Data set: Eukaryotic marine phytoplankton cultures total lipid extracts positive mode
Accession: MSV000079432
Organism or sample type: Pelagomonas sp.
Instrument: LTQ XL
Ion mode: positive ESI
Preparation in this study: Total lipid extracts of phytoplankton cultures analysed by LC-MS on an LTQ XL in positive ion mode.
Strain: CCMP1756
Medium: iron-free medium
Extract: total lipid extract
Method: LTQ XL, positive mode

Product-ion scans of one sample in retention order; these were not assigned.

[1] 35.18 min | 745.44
201.0250 4
285.2412 12
286.2490 4
543.4475 13
544.4655 31
545.4609 100
546.5308 23

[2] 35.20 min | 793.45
333.3281 5
335.2862 12
336.2285 4
337.3389 4
591.4482 7
592.4775 28
593.4721 100
594.4052 7

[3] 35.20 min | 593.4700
173.0604 6
213.0673 4
241.2426 8
242.2634 6
243.2076 10
333.3296 40
334.2251 13
335.2515 100
336.3674 7
337.3593 20

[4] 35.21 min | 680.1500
567.2247 11
623.3211 18
624.2584 10
635.3221 10
643.9094 9
660.7292 21
661.5372 100
662.4449 47
663.4164 66
669.7376 10

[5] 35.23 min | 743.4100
200.9452 4
285.2104 24
286.3144 4
542.7858 12
543.4598 100
544.4103 18
681.4793 3

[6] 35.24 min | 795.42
333.2969 4
334.3533 3
335.3010 12
336.3096 8
337.3578 7
592.8134 8
593.5918 34
594.4727 100
595.4755 80
777.4167 4

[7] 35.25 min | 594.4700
171.0114 8
241.2641 13
243.2731 10
261.3061 7
269.9361 6
333.3793 21
334.4109 23
335.3181 100
336.2767 78
337.3048 29

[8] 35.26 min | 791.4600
241.1980 3
333.1691 16
335.2848 16
589.5524 3
590.7364 13
591.4704 100
592.5053 12

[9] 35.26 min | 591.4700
185.0901 8
187.0154 7
189.1930 8
199.2486 8
213.1939 8
241.1686 31
331.2824 19
333.3013 100
334.2811 9
335.3149 85

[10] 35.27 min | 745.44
285.2292 15
286.3264 4
543.5714 14
544.4560 43
545.4744 100
546.5605 27

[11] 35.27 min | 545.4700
161.1746 4
173.0510 4
211.1772 4
243.2370 5
261.2848 5
283.2658 4
285.1902 100
286.2971 46
287.2120 3
317.3328 10

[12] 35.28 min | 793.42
333.3107 9
335.3566 15
336.3382 4
337.3351 5
591.4696 10
592.4549 33
593.4412 100
594.5563 5

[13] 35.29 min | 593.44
239.1601 5
241.2595 11
243.1988 8
259.2507 6
317.1853 4
333.3468 36
334.2252 22
335.3743 100
336.2394 8
337.2900 16

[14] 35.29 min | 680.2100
567.2100 11
619.3087 10
620.5358 9
623.1003 24
624.2861 17
644.0101 8
652.2706 9
661.3101 100
662.4064 53
663.4555 88

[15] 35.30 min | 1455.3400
1404.1049 24
1408.8369 18
1414.4463 100
1415.3688 17
1422.2346 34
1425.0988 36
1425.8806 34
1427.7489 75
1428.6852 55
1430.9052 38

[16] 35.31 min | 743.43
201.0341 4
285.1840 22
286.3278 4
543.3624 100
544.4837 18

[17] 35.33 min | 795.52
334.3322 5
335.3415 12
336.3345 9
337.3584 9
592.6069 8
593.6461 33
594.5406 100
595.5226 72
596.6154 7
777.3049 5

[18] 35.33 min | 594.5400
171.0550 7
177.2185 7
241.2725 10
243.0517 18
245.2462 7
333.2068 33
334.2701 24
335.3599 100
336.3150 68
337.2966 32

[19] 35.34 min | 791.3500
333.2294 18
335.3226 14
590.5750 11
591.4582 100

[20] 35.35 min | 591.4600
161.1044 4
171.1523 11
199.2234 4
239.0814 5
241.1536 18
257.2532 7
331.2498 14
333.3169 100
334.3017 11
335.3859 56

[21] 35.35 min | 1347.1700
1249.7634 63
1306.5195 61
1311.2728 100
1315.5107 48
1316.5603 47
1317.3560 44
1319.2916 99
1320.4036 66
1322.1870 55
1326.8115 46

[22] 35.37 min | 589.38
171.0396 5
183.1036 8
197.0717 10
210.9890 5
239.1355 8
241.2864 12
257.1938 9
331.3249 23
333.3257 100
413.3267 5

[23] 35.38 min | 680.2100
453.3459 4
619.3030 3
622.8575 5
623.5933 4
649.3057 3
661.3371 26
662.4485 18
663.4020 100
671.6589 3

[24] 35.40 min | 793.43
333.2661 10
334.2822 6
335.3255 20
336.3252 5
337.3285 4
591.4283 11
592.4836 56
593.4345 100
594.4739 9

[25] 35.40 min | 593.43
171.0973 5
199.1333 5
209.2266 4
231.1669 4
242.2880 7
243.3042 11
333.1966 42
334.3238 28
335.2881 100
337.3840 11

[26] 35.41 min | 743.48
200.9268 4
285.2535 25
286.3332 4
542.5835 7
543.4810 100
544.4898 24

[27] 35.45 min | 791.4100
333.2511 18
335.2711 11
590.5087 14
591.4631 100
592.4809 8

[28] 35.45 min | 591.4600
161.0468 5
171.0908 11
213.0793 5
241.1262 11
243.0970 6
257.2980 5
259.2451 10
333.3079 100
334.3514 5
335.2986 45

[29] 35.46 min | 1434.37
1337.3394 34
1359.7988 50
1370.3545 45
1387.2943 31
1399.3627 45
1403.5482 86
1406.3469 100
1408.2543 62
1409.1610 74
1410.2450 66

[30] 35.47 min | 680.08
568.3118 10
620.4177 10
622.5883 10
623.3328 17
624.4313 16
634.5884 9
644.2690 12
661.2870 100
662.4412 68
663.3191 80

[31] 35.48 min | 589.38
185.0608 5
187.1589 6
199.1485 6
209.0987 5
239.0707 12
241.2082 5
331.2779 16
333.2693 100
413.5023 6
479.4727 5

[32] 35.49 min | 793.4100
241.1675 3
333.2542 13
334.3918 8
335.2989 17
336.3743 5
337.3915 3
591.4387 17
592.4716 65
593.4572 100
594.4980 4

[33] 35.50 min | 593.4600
171.1056 6
173.1884 8
174.9638 7
177.1510 6
241.2499 18
243.2065 6
333.2772 48
334.3830 31
335.2796 100
336.2592 12

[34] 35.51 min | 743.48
200.9598 6
285.2235 24
286.2255 5
542.5983 8
543.4940 100
544.4247 29

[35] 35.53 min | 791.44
333.2552 21
334.2849 3
335.3225 11
589.5897 4
590.5015 14
591.4647 100
592.5298 11

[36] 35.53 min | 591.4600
161.1391 5
172.9750 6
183.1098 5
239.1620 7
241.2310 17
243.1921 6
331.2852 7
333.2405 100
334.2397 11
335.3353 30

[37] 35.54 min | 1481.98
1327.4158 67
1378.1682 48
1400.3922 42
1431.6720 42
1433.9944 34
1445.4562 35
1447.1552 61
1449.0197 100
1452.2087 26
1457.1722 44

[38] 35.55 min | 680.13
605.5450 6
619.3481 8
623.1495 24
624.3243 10
643.1526 8
644.0128 7
660.3870 9
661.4208 60
662.5836 44
663.5374 100

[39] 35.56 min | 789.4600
241.1637 3
331.2875 7
333.1483 38
589.4091 100
590.4481 11
727.5512 5

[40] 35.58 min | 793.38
333.2323 16
334.2054 8
335.3391 19
336.3173 4
337.2293 3
591.5057 27
592.4883 79
593.4981 100

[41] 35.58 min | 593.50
173.1113 5
175.1554 5
199.1262 8
213.2708 6
241.2246 8
317.3089 8
333.3677 35
334.2642 49
335.2621 100
336.3947 9

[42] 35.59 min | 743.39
200.9877 5
285.2101 25
286.2385 4
541.5558 3
542.4407 9
543.4647 100
544.4544 21
725.3983 4

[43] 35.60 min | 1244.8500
1057.0922 36
1113.4944 63
1162.7178 85
1176.7471 51
1201.9355 76
1208.4775 59
1210.5317 100
1214.7902 88
1225.7469 41
1226.8468 69

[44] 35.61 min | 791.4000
241.2315 3
333.3458 18
335.3508 11
590.4128 14
591.4623 100
592.4516 6

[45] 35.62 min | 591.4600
161.1200 8
171.2027 7
187.1675 5
199.2485 4
241.2630 15
259.0820 6
331.3689 10
333.1947 100
334.2576 8
335.2513 37

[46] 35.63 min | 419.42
126.9769 42
149.0149 84
166.9950 8
274.0800 8
274.9392 100
282.8782 5
293.1641 35
336.2037 7
401.2523 8
402.2601 4

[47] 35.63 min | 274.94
85.1363 10
126.9309 41
149.1069 100
231.8865 4

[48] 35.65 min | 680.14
618.1360 7
623.0635 17
635.8277 6
642.5605 7
644.1384 7
645.3763 6
660.9610 22
661.5865 51
662.5159 25
663.3543 100

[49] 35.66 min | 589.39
160.9702 6
197.1275 8
211.0500 6
239.2084 9
241.2650 11
257.0144 7
267.2570 6
331.3353 18
333.2873 100
413.3519 5

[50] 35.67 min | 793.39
333.2656 13
334.2645 8
335.2784 17
336.2100 5
337.3327 3
591.4617 19
592.4774 79
593.4617 100
594.4297 4

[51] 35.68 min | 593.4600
163.1817 7
213.2651 7
241.3066 17
243.1600 19
317.3648 7
333.2343 72
334.2233 51
335.2934 100
336.3864 40
337.3322 20

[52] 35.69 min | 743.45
201.0199 5
285.1974 28
286.3187 5
541.4301 4
542.6530 15
543.5187 100
544.5522 19
725.1988 5

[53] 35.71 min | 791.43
241.1913 4
333.2449 20
334.2675 5
335.3652 8
589.4086 5
590.3505 15
591.4147 100
592.5721 8

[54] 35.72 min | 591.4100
161.0923 8
184.9492 9
213.1626 5
241.2568 15
315.3828 7
331.3375 9
333.3295 100
334.2518 22
335.3710 27
426.8434 5

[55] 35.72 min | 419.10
126.9722 39
148.9357 80
274.8549 100
282.8907 8
293.0689 37
319.2135 8
336.2455 7
359.2565 6
382.6672 7
401.3976 12

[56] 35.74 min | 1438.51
1366.9106 33
1385.4788 50
1391.3024 34
1392.3562 37
1393.6060 51
1396.2372 56
1407.4276 100
1411.1957 40
1413.4188 37
1414.4946 59

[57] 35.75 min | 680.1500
622.5135 4
623.4810 7
635.0526 4
643.6713 4
644.9465 4
660.9462 9
661.5712 24
662.6038 21
663.3924 100
667.6662 4

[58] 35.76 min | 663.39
495.3764 3
551.3443 53
606.6298 11
607.4202 100
644.2722 4

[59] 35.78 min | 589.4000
169.1466 5
171.2178 5
213.2133 7
239.0856 6
241.2910 12
257.2286 5
295.0482 5
331.3028 22
333.2921 100
439.2482 5

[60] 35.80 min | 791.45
241.2251 4
333.2282 25
334.2814 6
335.3484 12
589.3452 5
590.4160 19
591.4457 100
592.5245 15

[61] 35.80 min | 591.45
161.0511 7
185.0390 5
241.2611 20
243.2777 7
259.2166 7
331.2092 8
332.1967 6
333.1984 100
334.2197 5
335.3281 24

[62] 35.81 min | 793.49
333.2660 14
334.3730 8
335.2808 21
493.4420 6
590.6601 4
591.5133 22
592.4982 100
593.4838 92
594.4727 8
775.2308 8

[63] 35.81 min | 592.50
187.1641 10
223.2244 9
239.1781 11
241.1603 22
242.1568 10
332.6732 13
333.3266 100
334.2534 78
335.2616 94
336.3024 49

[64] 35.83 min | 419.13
126.9617 46
148.9921 100
275.0265 75
282.8457 10
293.0576 49
319.1653 10
359.1295 9
400.2521 9
401.2286 12
402.3594 6

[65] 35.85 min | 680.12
622.8331 7
623.5884 4
642.9647 3
660.9254 11
661.5286 22
663.2591 100

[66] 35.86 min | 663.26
495.2853 7
551.2968 44
606.7055 12
607.3741 100

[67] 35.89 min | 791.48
241.2534 4
333.2328 23
334.1695 6
335.2944 12
589.3685 5
590.5454 30
591.5009 100
592.5051 8

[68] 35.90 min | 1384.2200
1309.9624 50
1339.8894 37
1349.2407 49
1350.3647 45
1351.6848 75
1353.0422 58
1353.6649 58
1356.5056 72
1359.3020 100
1360.9198 38

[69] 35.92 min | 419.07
126.8895 39
149.0406 89
274.8276 100
282.8992 12
292.9920 35
318.2241 7
319.2490 9
336.1498 7
359.1703 6
401.0911 14

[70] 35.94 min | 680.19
623.1672 5
642.8840 3
661.3071 22
662.7071 21
663.3998 100

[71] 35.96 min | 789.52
239.1749 3
331.2445 11
333.2368 40
334.3226 4
587.5732 3
589.3622 100
590.4007 16
770.6091 3

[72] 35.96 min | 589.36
161.0117 6
183.0859 5
231.2238 4
239.0931 12
241.2788 9
329.1965 9
331.2385 23
333.2366 100
334.4012 6
413.2005 7

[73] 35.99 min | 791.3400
331.3107 3
333.2468 25
334.2435 6
335.3522 11
589.4440 18
590.4086 27
591.4337 100
773.4855 5

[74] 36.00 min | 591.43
161.0603 7
171.1271 7
186.8279 5
201.0614 6
241.2223 23
243.2576 7
331.1965 7
333.2932 100
334.3420 24
335.3214 27

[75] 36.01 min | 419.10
127.0467 39
148.9305 97
274.2543 21
275.0054 100
282.8290 16
293.0997 37
319.1483 10
336.1582 9
360.6972 7
401.1670 13

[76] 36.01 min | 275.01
85.0733 32
126.8631 60
149.0060 100
196.9644 4
233.9491 15

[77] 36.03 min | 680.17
620.2991 3
622.9643 5
660.7535 7
661.4477 17
662.6912 19
663.3841 100

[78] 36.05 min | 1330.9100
1189.3849 41
1287.7454 35
1301.4058 32
1302.8989 100
1305.5742 65
1307.0388 68
1310.2151 67
1311.4458 78
1312.0796 36
1313.9288 32

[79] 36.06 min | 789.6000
239.2386 3
331.2632 8
332.3950 4
333.3519 33
334.3626 4
589.3536 100
590.4286 19

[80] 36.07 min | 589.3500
159.0654 7
171.0961 7
173.0175 7
183.0579 9
210.8750 6
239.2762 17
241.2564 6
331.2502 32
333.2303 100
413.2999 7

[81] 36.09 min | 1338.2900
1251.2549 31
1282.0781 31
1283.5417 54
1298.0576 31
1305.5042 36
1306.5681 54
1307.2659 42
1313.5908 100
1316.8508 51
1320.2275 30

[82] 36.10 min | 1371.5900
1264.6278 10
1339.4285 45
1341.1931 18
1343.0482 43
1344.5927 50
1345.8895 20
1346.5492 100
1347.1821 39
1347.8567 35
1349.0085 24

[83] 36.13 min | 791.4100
241.2805 4
331.3157 4
333.3109 25
334.3437 7
335.3062 11
589.5913 10
590.4729 34
591.5008 100
772.6866 3
773.4107 5

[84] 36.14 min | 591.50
171.1567 8
173.2108 7
185.2176 6
199.1256 11
213.1999 8
241.1598 12
331.2689 9
333.1945 100
334.2119 16
335.2750 35

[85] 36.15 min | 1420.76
1375.7568 18
1383.0977 20
1384.8154 39
1386.4640 39
1387.9612 44
1391.8501 29
1393.0250 100
1394.1224 61
1396.9435 65
1401.7841 23

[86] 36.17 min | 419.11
126.8893 40
149.0072 86
167.0089 6
274.2577 18
274.9961 100
282.9724 9
293.0259 42
318.3405 9
319.3484 7
401.2095 12

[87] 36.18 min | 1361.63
1267.8127 33
1288.1235 21
1309.4847 58
1312.0873 44
1321.9587 25
1324.4739 22
1326.0216 44
1329.2740 41
1331.9193 19
1334.5708 100

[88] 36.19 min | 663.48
495.2790 5
551.3044 43
552.3890 10
607.3021 100
608.3178 23

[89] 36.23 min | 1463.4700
765.3874 17
766.2435 21
1418.9343 44
1428.1920 26
1429.2207 100
1430.5677 24
1434.0239 18
1434.6992 21
1436.8794 29
1443.5197 32

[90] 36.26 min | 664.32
496.3790 4
551.2955 12
552.2958 38
607.5639 26
608.3712 100

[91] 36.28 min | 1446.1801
1367.6493 45
1371.2593 68
1392.2727 39
1396.2000 52
1408.0719 30
1412.7354 69
1414.5826 47
1416.8976 100
1420.6884 92
1426.6145 24

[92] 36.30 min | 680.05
623.3474 5
643.6176 3
661.3910 27
662.6752 20
663.4931 100
670.3953 3

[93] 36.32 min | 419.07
126.8575 46
148.9194 97
166.9401 10
274.1964 20
274.9657 100
282.9295 12
293.1024 40
359.1606 12
400.1436 9
401.1567 14

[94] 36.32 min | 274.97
84.9514 12
90.9293 3
126.8825 72
149.0108 100

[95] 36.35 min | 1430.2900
1232.8042 25
1332.1694 41
1352.2909 14
1373.7808 41
1383.7981 37
1397.6866 53
1401.3766 100
1404.9918 36
1407.2053 40
1410.7562 12

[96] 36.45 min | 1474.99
1397.7107 34
1432.8834 100
1437.8173 25
1439.3109 25
1440.9095 53
1444.4396 38
1445.4110 28
1447.7562 37
1449.2684 44
1450.4115 44

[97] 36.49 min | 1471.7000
757.4276 15
773.4114 16
1085.4531 15
1360.8521 16
1413.8271 41
1421.5579 50
1431.0646 32
1433.5638 35
1435.2731 64
1445.5483 100

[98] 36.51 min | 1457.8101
1387.2856 16
1392.7225 15
1393.7743 9
1399.0939 6
1403.8844 8
1407.6859 32
1420.1722 24
1424.2533 100
1426.0568 25
1427.0619 20

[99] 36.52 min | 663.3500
495.3502 5
551.3487 46
552.3713 3
607.3455 100
608.3620 12

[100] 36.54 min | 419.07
126.9769 48
148.9411 100
166.8996 15
275.0065 100
281.9962 7
282.8702 15
293.1428 41
359.2499 9
383.1842 7
401.2072 11
